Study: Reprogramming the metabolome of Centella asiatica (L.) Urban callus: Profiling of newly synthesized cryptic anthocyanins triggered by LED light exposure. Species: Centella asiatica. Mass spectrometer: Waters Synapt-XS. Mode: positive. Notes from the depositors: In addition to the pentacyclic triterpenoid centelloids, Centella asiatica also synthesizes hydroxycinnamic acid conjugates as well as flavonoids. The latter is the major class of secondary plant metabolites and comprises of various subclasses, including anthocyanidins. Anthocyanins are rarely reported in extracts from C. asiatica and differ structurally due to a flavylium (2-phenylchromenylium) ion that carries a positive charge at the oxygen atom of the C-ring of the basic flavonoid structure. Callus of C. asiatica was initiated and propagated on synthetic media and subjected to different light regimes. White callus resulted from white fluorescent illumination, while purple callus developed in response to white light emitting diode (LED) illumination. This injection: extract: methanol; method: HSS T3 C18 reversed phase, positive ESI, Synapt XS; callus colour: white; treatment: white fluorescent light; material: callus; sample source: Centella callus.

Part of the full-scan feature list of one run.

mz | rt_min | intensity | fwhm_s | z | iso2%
432.215 | 1.21 | 2.7e2 | 5 | - | -
354.142 | 1.21 | 2.6e2 | 2 | - | -
490.208 | 1.21 | 2.2e2 | 2 | - | -
205.136 | 1.21 | 2.1e2 | 3 | - | -
361.188 | 1.21 | 5.4e2 | 3 | - | -
362.127 | 1.21 | 3.5e2 | 2 | - | -
527.194 | 1.21 | 2.4e2 | 3 | - | -
146.107 | 1.23 | 4.0e2 | 5 | - | -
192.121 | 1.23 | 3.2e2 | 5 | - | -
263.192 | 1.23 | 2.8e2 | 3 | - | -
263.196 | 1.24 | 2.2e2 | 2 | - | -
205.139 | 1.24 | 2.2e2 | 2 | - | -
448.211 | 1.24 | 1.9e2 | 2 | - | -
404.209 | 1.24 | 2.6e2 | 3 | - | -
446.232 | 1.25 | 2.2e2 | 3 | - | -
362.130 | 1.25 | 4.7e2 | 6 | - | -
204.106 | 1.25 | 3.8e2 | 8 | - | -
176.129 | 1.25 | 2.2e2 | 3 | - | -
172.080 | 1.26 | 2.3e2 | 2 | - | -
354.140 | 1.27 | 3.5e2 | 6 | - | -
281.095 | 1.27 | 1.9e2 | 2 | - | -
286.118 | 1.27 | 2.4e2 | 3 | - | -
330.125 | 1.27 | 2.8e2 | 4 | - | -
448.201 | 1.27 | 2.1e2 | 3 | - | -
176.138 | 1.28 | 2.8e2 | 5 | - | -
543.177 | 1.28 | 2.2e2 | 1 | - | -
158.109 | 1.28 | 2.0e2 | 3 | - | -
292.166 | 1.29 | 1.9e2 | 2 | - | -
462.246 | 1.29 | 2.1e2 | 3 | - | -
219.044 | 1.29 | 2.3e2 | 3 | - | -
291.156 | 1.30 | 5.1e2 | 4 | - | -
366.148 | 1.30 | 2.9e2 | 2 | - | -
280.121 | 1.31 | 2.7e2 | 9 | - | -
448.212 | 1.32 | 2.1e2 | 4 | - | -
373.213 | 1.32 | 1.9e2 | 2 | - | -
176.135 | 1.32 | 2.8e2 | 3 | - | -
373.201 | 1.33 | 2.2e2 | 1 | - | -
219.157 | 1.33 | 2.1e2 | 2 | - | -
325.140 | 1.34 | 3.4e2 | 2 | - | -
361.186 | 1.35 | 5.3e2 | 6 | - | -
156.089 | 1.35 | 2.1e2 | 2 | - | -
247.195 | 1.35 | 2.1e2 | 2 | - | -
432.208 | 1.36 | 1.9e2 | 6 | - | -
373.208 | 1.37 | 2.0e2 | 3 | - | -
305.054 | 1.37 | 5.8e2 | 2 | - | -
543.185 | 1.37 | 5.2e2 | 2 | - | -
364.100 | 1.37 | 4.7e2 | 1 | - | -
441.151 | 1.37 | 4.7e2 | 1 | - | -
263.113 | 1.37 | 4.4e2 | 2 | - | -
221.080 | 1.37 | 3.0e2 | 2 | - | -
527.206 | 1.37 | 2.7e2 | 2 | - | -
522.244 | 1.37 | 2.2e2 | 1 | - | -
252.079 | 1.37 | 2.0e2 | 1 | - | -
409.060 | 1.37 | 6.4e2 | 4 | - | -
286.178 | 1.37 | 4.9e2 | 2 | - | -
249.085 | 1.37 | 4.6e2 | 3 | - | -
228.119 | 1.37 | 3.6e2 | 2 | - | -
232.014 | 1.37 | 3.6e2 | 3 | - | -
429.019 | 1.37 | 2.6e2 | 1 | - | -
397.163 | 1.37 | 2.1e2 | 2 | - | -
224.157 | 1.38 | 5.7e2 | 1 | - | -
217.104 | 1.38 | 5.4e2 | 2 | - | -
304.140 | 1.38 | 5.4e2 | 1 | - | -
417.188 | 1.38 | 4.9e2 | 2 | 1 | -
314.139 | 1.38 | 4.1e2 | 1 | - | -
189.141 | 1.38 | 3.1e2 | 1 | - | -
282.143 | 1.38 | 2.9e2 | 2 | - | -
286.125 | 1.38 | 2.8e2 | 2 | - | -
230.134 | 1.38 | 2.0e2 | 1 | - | -
216.109 | 1.38 | 6.0e2 | 2 | - | -
406.182 | 1.38 | 4.5e2 | 2 | - | -
147.042 | 1.38 | 3.1e2 | 2 | - | -
262.152 | 1.38 | 2.3e2 | 2 | - | -
219.153 | 1.38 | 2.1e2 | 2 | - | -
245.099 | 1.39 | 5.8e2 | 2 | - | -
406.186 | 1.39 | 4.6e2 | 2 | - | -
222.082 | 1.39 | 3.6e2 | 2 | - | -
157.028 | 1.39 | 2.8e2 | 2 | - | -
343.201 | 1.39 | 2.7e2 | 2 | - | -
455.185 | 1.39 | 2.3e2 | 2 | - | -
247.156 | 1.39 | 2.2e2 | 2 | - | -
408.065 | 1.39 | 2.2e2 | 2 | - | -
361.199 | 1.39 | 4.2e2 | 2 | - | -
216.045 | 1.40 | 2.3e2 | 1 | - | -
439.019 | 1.40 | 2.2e2 | 3 | - | -
383.108 | 1.40 | 4.0e2 | 3 | - | -
212.031 | 1.40 | 2.4e2 | 2 | - | -
204.107 | 1.40 | 2.1e2 | 7 | - | -
372.127 | 1.41 | 2.2e2 | 2 | - | -
165.069 | 1.41 | 2.8e2 | 3 | - | -
219.155 | 1.41 | 2.1e2 | 1 | - | -
424.147 | 1.41 | 1.9e2 | 3 | - | -
287.078 | 1.42 | 2.7e2 | 3 | - | -
241.177 | 1.42 | 2.3e2 | 3 | - | -
206.087 | 1.42 | 2.2e2 | 2 | - | -
220.102 | 1.42 | 5.1e2 | 2 | - | -
286.118 | 1.43 | 2.0e2 | 2 | - | -
354.315 | 1.43 | 1.9e2 | 5 | - | -
314.151 | 1.43 | 4.2e2 | 2 | - | -
252.131 | 1.43 | 4.7e2 | 3 | - | -
183.102 | 1.43 | 2.8e2 | 4 | - | -
330.092 | 1.44 | 4.5e2 | 2 | - | -
613.212 | 1.44 | 2.8e2 | 2 | - | -
330.089 | 1.44 | 4.5e2 | 2 | - | -
171.165 | 1.44 | 2.5e2 | 6 | - | -
190.089 | 1.45 | 6.0e2 | 3 | - | -
613.227 | 1.45 | 2.5e2 | 2 | 1 | -
263.184 | 1.45 | 2.9e2 | 2 | - | -
383.105 | 1.45 | 2.0e2 | 2 | - | -
246.168 | 1.46 | 3.0e2 | 4 | - | -
290.163 | 1.46 | 2.2e2 | 1 | - | -
341.225 | 1.46 | 4.5e2 | 2 | - | -
259.117 | 1.47 | 5.5e2 | 2 | - | -
204.153 | 1.47 | 5.1e2 | 2 | - | -
231.014 | 1.48 | 3.8e2 | 3 | - | -
224.147 | 1.48 | 3.1e2 | 9 | - | -
248.053 | 1.50 | 2.9e2 | 3 | - | -
164.091 | 1.50 | 2.2e2 | 4 | - | -
174.092 | 1.50 | 3.8e2 | 2 | - | -
219.153 | 1.50 | 2.8e2 | 3 | - | -
188.145 | 1.50 | 2.8e2 | 3 | - | -
610.266 | 1.51 | 2.6e2 | 2 | - | -
280.122 | 1.51 | 3.3e2 | 6 | - | -
610.258 | 1.51 | 3.2e2 | 3 | 1 | -
526.260 | 1.51 | 2.5e2 | 2 | - | -
610.245 | 1.52 | 3.4e2 | 3 | 1 | -
216.120 | 1.53 | 3.1e2 | 3 | - | -
224.151 | 1.53 | 3.0e2 | 7 | - | -
136.088 | 1.53 | 1.9e2 | 3 | - | -
216.116 | 1.54 | 3.6e2 | 2 | - | -
184.109 | 1.54 | 2.6e2 | 2 | - | -
241.176 | 1.54 | 3.3e2 | 9 | - | -
526.251 | 1.54 | 2.5e2 | 5 | - | -
440.212 | 1.55 | 2.6e2 | 3 | - | -
184.104 | 1.55 | 4.1e2 | 4 | - | -
147.057 | 1.56 | 3.2e2 | 4 | - | -
308.119 | 1.56 | 4.0e2 | 12 | - | -
215.156 | 1.57 | 2.0e2 | 3 | - | -
354.318 | 1.58 | 2.8e2 | 10 | - | -
217.134 | 1.58 | 2.0e2 | 3 | - | -
361.191 | 1.58 | 2.2e2 | 3 | - | -
190.090 | 1.59 | 4.0e2 | 3 | - | -
215.036 | 1.59 | 3.7e2 | 6 | - | -
322.134 | 1.60 | 2.0e2 | 3 | - | -
361.183 | 1.61 | 2.7e2 | 2 | - | -
174.092 | 1.61 | 6.2e2 | 3 | - | -
172.075 | 1.61 | 2.3e2 | 1 | - | -
187.126 | 1.61 | 2.2e2 | 2 | - | -
231.119 | 1.62 | 4.2e2 | 4 | - | -
201.106 | 1.62 | 2.3e2 | 9 | - | -
186.093 | 1.62 | 2.3e2 | 2 | - | -
224.099 | 1.62 | 2.0e2 | 4 | - | -
214.092 | 1.62 | 4.9e2 | 4 | - | -
214.089 | 1.63 | 5.4e2 | 2 | - | -
174.095 | 1.63 | 5.1e2 | 2 | - | -
219.155 | 1.63 | 3.0e2 | 4 | - | -
283.162 | 1.63 | 2.7e2 | 3 | - | -
220.103 | 1.63 | 2.4e2 | 4 | - | -
172.078 | 1.63 | 2.2e2 | 3 | - | -
241.179 | 1.63 | 3.2e2 | 3 | - | -
438.155 | 1.63 | 2.0e2 | 3 | - | -
188.109 | 1.64 | 2.6e2 | 4 | - | -
224.149 | 1.64 | 2.9e2 | 11 | - | -
160.112 | 1.64 | 4.1e2 | 3 | - | -
215.037 | 1.64 | 2.8e2 | 5 | - | -
226.031 | 1.64 | 2.2e2 | 2 | - | -
524.254 | 1.65 | 3.0e2 | 3 | - | -
226.036 | 1.65 | 1.9e2 | 1 | - | -
170.062 | 1.65 | 5.0e2 | 2 | - | -
381.111 | 1.65 | 4.6e2 | 2 | - | -
183.098 | 1.65 | 2.6e2 | 3 | - | -
280.121 | 1.66 | 3.4e2 | 8 | - | -
361.188 | 1.66 | 2.5e2 | 2 | - | -
354.314 | 1.66 | 2.1e2 | 2 | - | -
233.135 | 1.67 | 3.4e2 | 8 | - | -
258.133 | 1.67 | 4.0e2 | 3 | - | -
158.109 | 1.68 | 2.2e2 | 4 | - | -
224.144 | 1.68 | 2.0e2 | 2 | - | -
358.141 | 1.69 | 3.8e2 | 3 | - | -
247.151 | 1.69 | 2.7e2 | 3 | - | -
270.182 | 1.69 | 2.0e2 | 2 | - | -
438.158 | 1.70 | 3.2e2 | 9 | - | -
231.119 | 1.70 | 1.9e2 | 3 | - | -
221.112 | 1.71 | 5.7e2 | 3 | - | -
171.165 | 1.71 | 2.6e2 | 11 | - | -
181.069 | 1.71 | 2.5e2 | 3 | - | -
259.112 | 1.71 | 2.3e2 | 1 | - | -
344.128 | 1.71 | 2.5e2 | 2 | - | -
220.102 | 1.71 | 4.4e2 | 4 | - | -
316.143 | 1.72 | 2.1e2 | 2 | - | -
354.318 | 1.73 | 2.0e2 | 4 | - | -
158.018 | 1.73 | 2.2e2 | 9 | - | -
187.140 | 1.74 | 2.2e2 | 2 | - | -
269.130 | 1.75 | 5.3e2 | 3 | - | -
407.153 | 1.75 | 1.9e2 | 7 | - | -
269.134 | 1.76 | 5.4e2 | 4 | - | -
208.083 | 1.76 | 4.7e2 | 3 | - | -
213.144 | 1.76 | 2.7e2 | 8 | - | -
236.146 | 1.76 | 2.5e2 | 2 | - | -
171.164 | 1.76 | 2.1e2 | 2 | - | -
270.132 | 1.76 | 1.9e2 | 2 | - | -
215.039 | 1.76 | 2.6e2 | 3 | - | -
230.176 | 1.76 | 2.2e2 | 1 | - | -
209.120 | 1.77 | 3.0e2 | 3 | - | -
215.036 | 1.77 | 2.9e2 | 4 | - | -
165.069 | 1.77 | 2.7e2 | 2 | - | -
166.101 | 1.77 | 1.9e2 | 1 | - | -
227.157 | 1.77 | 3.3e2 | 6 | - | -
180.103 | 1.77 | 3.0e2 | 3 | - | -
291.148 | 1.77 | 2.0e2 | 2 | - | -
188.073 | 1.77 | 6.1e2 | 4 | - | -
209.123 | 1.77 | 3.1e2 | 3 | - | -
361.184 | 1.77 | 3.0e2 | 3 | - | -
322.131 | 1.77 | 2.5e2 | 2 | - | -
261.071 | 1.77 | 2.4e2 | 3 | - | -
441.192 | 1.78 | 6.0e2 | 2 | 1 | -
272.134 | 1.78 | 3.2e2 | 1 | - | -
324.160 | 1.78 | 3.0e2 | 2 | - | -
163.075 | 1.78 | 2.1e2 | 2 | - | -
470.153 | 1.78 | 6.7e2 | 3 | 1 | -
332.152 | 1.78 | 5.5e2 | 3 | - | -
175.135 | 1.78 | 5.0e2 | 3 | - | -
318.131 | 1.78 | 4.3e2 | 4 | - | -
461.159 | 1.78 | 4.2e2 | 3 | - | -
325.147 | 1.78 | 3.5e2 | 3 | - | -
425.122 | 1.78 | 2.2e2 | 3 | - | -
415.108 | 1.78 | 2.0e2 | 3 | - | -
247.081 | 1.79 | 6.3e2 | 4 | - | -
228.096 | 1.79 | 6.2e2 | 2 | - | -
183.096 | 1.79 | 4.9e2 | 4 | - | -
436.205 | 1.79 | 4.1e2 | 2 | - | -
170.061 | 1.79 | 3.2e2 | 5 | - | -
340.136 | 1.79 | 1.9e2 | 2 | - | -
438.162 | 1.79 | 1.9e2 | 2 | - | -
369.063 | 1.79 | 3.4e2 | 3 | - | -
395.151 | 1.79 | 2.5e2 | 3 | - | -
280.121 | 1.79 | 2.5e2 | 5 | - | -
248.611 | 1.79 | 2.2e2 | 2 | - | -
214.091 | 1.79 | 5.5e2 | 3 | - | -
204.105 | 1.80 | 2.1e2 | 4 | - | -
363.210 | 1.80 | 3.8e2 | 3 | - | -
390.223 | 1.80 | 3.4e2 | 3 | - | -
340.228 | 1.81 | 6.4e2 | 3 | 1 | -
322.138 | 1.81 | 3.4e2 | 3 | - | -
224.147 | 1.81 | 2.6e2 | 7 | - | -
242.181 | 1.82 | 2.3e2 | 3 | - | -
362.224 | 1.82 | 3.5e2 | 3 | - | -
370.238 | 1.82 | 4.2e2 | 4 | 1 | -
398.235 | 1.82 | 2.1e2 | 5 | - | -
332.158 | 1.83 | 2.5e2 | 1 | - | -
370.242 | 1.84 | 2.8e2 | 2 | - | -
332.211 | 1.84 | 2.5e2 | 1 | - | -
276.126 | 1.84 | 3.6e2 | 3 | - | -
238.110 | 1.84 | 2.2e2 | 2 | - | -
406.207 | 1.85 | 2.2e2 | 4 | - | -
275.105 | 1.85 | 2.1e2 | 4 | - | -
238.114 | 1.85 | 2.0e2 | 2 | - | -
171.164 | 1.87 | 2.8e2 | 9 | - | -
289.071 | 1.87 | 2.8e2 | 2 | - | -
271.093 | 1.87 | 2.0e2 | 2 | - | -
280.086 | 1.88 | 2.5e2 | 3 | - | -
271.087 | 1.88 | 2.2e2 | 2 | - | -
175.137 | 1.88 | 3.8e2 | 1 | - | -
201.104 | 1.88 | 2.0e2 | 2 | - | -
229.175 | 1.88 | 4.0e2 | 4 | - | -
315.157 | 1.88 | 3.9e2 | 3 | - | -
227.122 | 1.89 | 2.3e2 | 2 | - | -
435.145 | 1.89 | 2.0e2 | 2 | - | -
360.183 | 1.89 | 5.5e2 | 4 | - | -
209.150 | 1.89 | 3.9e2 | 3 | - | -
207.064 | 1.90 | 2.8e2 | 2 | - | -
289.076 | 1.90 | 3.8e2 | 7 | - | -
220.102 | 1.90 | 3.6e2 | 4 | - | -
280.119 | 1.91 | 2.9e2 | 2 | - | -
191.121 | 1.91 | 2.5e2 | 3 | - | -
246.166 | 1.91 | 6.2e2 | 2 | - | -
214.091 | 1.91 | 2.6e2 | 5 | - | -
175.135 | 1.92 | 2.4e2 | 9 | - | -
258.148 | 1.92 | 4.8e2 | 2 | - | -
280.123 | 1.92 | 3.5e2 | 6 | - | -
254.112 | 1.92 | 2.4e2 | 1 | - | -
158.978 | 1.92 | 1.9e2 | 3 | - | -
264.096 | 1.95 | 2.4e2 | 3 | - | -
475.259 | 1.96 | 3.8e2 | 1 | - | -
205.088 | 1.96 | 3.1e2 | 4 | - | -
468.401 | 1.96 | 1.9e2 | 3 | - | -
365.136 | 1.96 | 3.6e2 | 2 | - | -
368.190 | 1.97 | 4.7e2 | 5 | - | -
229.176 | 1.97 | 2.6e2 | 4 | - | -
588.309 | 1.97 | 2.3e2 | 3 | - | -
516.278 | 1.98 | 5.6e2 | 3 | - | -
280.119 | 1.98 | 2.8e2 | 4 | - | -
290.124 | 1.98 | 1.9e2 | 3 | - | -
722.333 | 1.99 | 1.9e2 | 5 | - | -
310.123 | 1.99 | 3.1e2 | 4 | - | -
280.127 | 1.99 | 2.5e2 | 2 | - | -
280.124 | 2.01 | 3.1e2 | 4 | - | -
196.115 | 2.02 | 2.7e2 | 4 | - | -
171.166 | 2.04 | 2.5e2 | 8 | - | -
235.141 | 2.06 | 2.6e2 | 4 | - | -
224.147 | 2.06 | 3.2e2 | 5 | - | -
201.104 | 2.06 | 3.1e2 | 3 | - | -
164.088 | 2.06 | 2.4e2 | 3 | - | -
214.092 | 2.06 | 2.1e2 | 5 | - | -
231.155 | 2.07 | 5.0e2 | 4 | - | -
201.108 | 2.07 | 3.1e2 | 3 | - | -
280.121 | 2.07 | 2.4e2 | 3 | - | -
270.181 | 2.08 | 4.4e2 | 5 | - | -
426.200 | 2.08 | 2.3e2 | 3 | - | -
438.153 | 2.09 | 2.5e2 | 2 | - | -
438.159 | 2.09 | 2.9e2 | 3 | - | -
158.975 | 2.10 | 2.4e2 | 7 | - | -
224.151 | 2.10 | 2.4e2 | 5 | - | -
200.008 | 2.11 | 2.3e2 | 5 | - | -
210.153 | 2.11 | 3.1e2 | 2 | - | -
247.152 | 2.12 | 3.2e2 | 3 | - | -
212.126 | 2.12 | 2.8e2 | 1 | - | -
158.018 | 2.13 | 2.8e2 | 12 | - | -
298.138 | 2.13 | 3.4e2 | 3 | - | -
171.165 | 2.13 | 2.8e2 | 11 | - | -
298.141 | 2.13 | 4.1e2 | 4 | - | -
393.226 | 2.13 | 3.2e2 | 3 | - | -
289.074 | 2.14 | 1.9e2 | 2 | - | -
189.142 | 2.14 | 2.8e2 | 3 | - | -
224.149 | 2.14 | 2.8e2 | 5 | - | -
189.139 | 2.15 | 2.7e2 | 3 | - | -
158.977 | 2.15 | 2.6e2 | 6 | - | -
187.145 | 2.15 | 2.0e2 | 14 | - | -
294.181 | 2.16 | 3.0e2 | 6 | - | -
233.132 | 2.16 | 2.9e2 | 3 | - | -
362.190 | 2.16 | 2.2e2 | 2 | - | -
233.135 | 2.17 | 2.9e2 | 3 | - | -
207.064 | 2.17 | 2.7e2 | 3 | - | -
300.172 | 2.17 | 1.9e2 | 3 | - | -
402.196 | 2.17 | 2.0e2 | 2 | - | -
175.135 | 2.18 | 2.1e2 | 14 | - | -
277.210 | 2.19 | 4.7e2 | 2 | - | -
315.155 | 2.19 | 2.2e2 | 3 | - | -
407.148 | 2.19 | 2.0e2 | 3 | - | -
298.138 | 2.19 | 2.0e2 | 1 | - | -
176.055 | 2.20 | 3.2e2 | 5 | - | -
354.318 | 2.21 | 2.3e2 | 8 | - | -
388.217 | 2.21 | 4.0e2 | 5 | - | -
280.121 | 2.21 | 2.9e2 | 5 | - | -
200.008 | 2.21 | 2.3e2 | 4 | - | -
158.976 | 2.22 | 2.7e2 | 3 | - | -
310.118 | 2.22 | 2.0e2 | 2 | - | -
203.100 | 2.22 | 3.4e2 | 3 | - | -
194.143 | 2.25 | 2.8e2 | 2 | - | -
224.147 | 2.25 | 2.7e2 | 2 | - | -
354.322 | 2.27 | 2.0e2 | 2 | - | -
256.190 | 2.28 | 3.6e2 | 3 | - | -
166.068 | 2.28 | 2.7e2 | 2 | - | -
195.132 | 2.28 | 5.8e2 | 4 | - | -
166.064 | 2.28 | 3.4e2 | 2 | - | -
176.105 | 2.28 | 2.7e2 | 2 | - | -
446.196 | 2.28 | 2.0e2 | 3 | - | -
224.147 | 2.29 | 2.2e2 | 2 | - | -
194.145 | 2.29 | 5.2e2 | 5 | - | -
234.111 | 2.29 | 2.1e2 | 2 | - | -
226.178 | 2.32 | 2.4e2 | 11 | - | -
190.124 | 2.32 | 2.8e2 | 3 | - | -
200.006 | 2.32 | 2.4e2 | 7 | - | -
166.099 | 2.33 | 2.8e2 | 2 | - | -
255.120 | 2.33 | 5.0e2 | 2 | - | -
199.201 | 2.33 | 1.9e2 | 3 | - | -
187.123 | 2.33 | 1.9e2 | 2 | - | -
171.165 | 2.34 | 2.7e2 | 9 | - | -
255.123 | 2.34 | 6.2e2 | 2 | - | -
422.253 | 2.35 | 5.0e2 | 5 | 1 | -
280.120 | 2.35 | 2.9e2 | 6 | - | -
298.136 | 2.35 | 2.6e2 | 1 | - | -
276.171 | 2.35 | 2.0e2 | 2 | - | -
294.181 | 2.36 | 4.4e2 | 3 | - | -
190.124 | 2.36 | 3.4e2 | 4 | - | -
224.149 | 2.38 | 2.6e2 | 9 | - | -
230.134 | 2.38 | 2.4e2 | 4 | - | -
226.173 | 2.39 | 2.0e2 | 4 | - | -
294.185 | 2.39 | 3.9e2 | 3 | - | -
315.145 | 2.39 | 2.7e2 | 5 | - | -
234.118 | 2.40 | 5.4e2 | 4 | - | -
358.147 | 2.40 | 6.3e2 | 2 | 1 | -
194.134 | 2.40 | 2.2e2 | 3 | - | -
280.123 | 2.41 | 3.5e2 | 3 | - | -
279.185 | 2.41 | 2.1e2 | 3 | - | -
298.140 | 2.42 | 3.7e2 | 3 | - | -
153.117 | 2.42 | 2.7e2 | 2 | - | -
189.140 | 2.42 | 3.2e2 | 5 | - | -
261.042 | 2.43 | 3.2e2 | 3 | - | -
261.048 | 2.43 | 2.4e2 | 2 | - | -
298.144 | 2.43 | 2.8e2 | 1 | - | -
362.193 | 2.44 | 2.4e2 | 2 | - | -
212.119 | 2.45 | 2.4e2 | 2 | - | -
187.143 | 2.47 | 2.1e2 | 10 | - | -
280.122 | 2.48 | 3.1e2 | 5 | - | -
199.196 | 2.48 | 2.0e2 | 2 | - | -
224.150 | 2.48 | 2.8e2 | 9 | - | -
200.005 | 2.49 | 2.0e2 | 5 | - | -
171.165 | 2.50 | 3.0e2 | 15 | - | -
183.000 | 2.50 | 2.6e2 | 3 | - | -
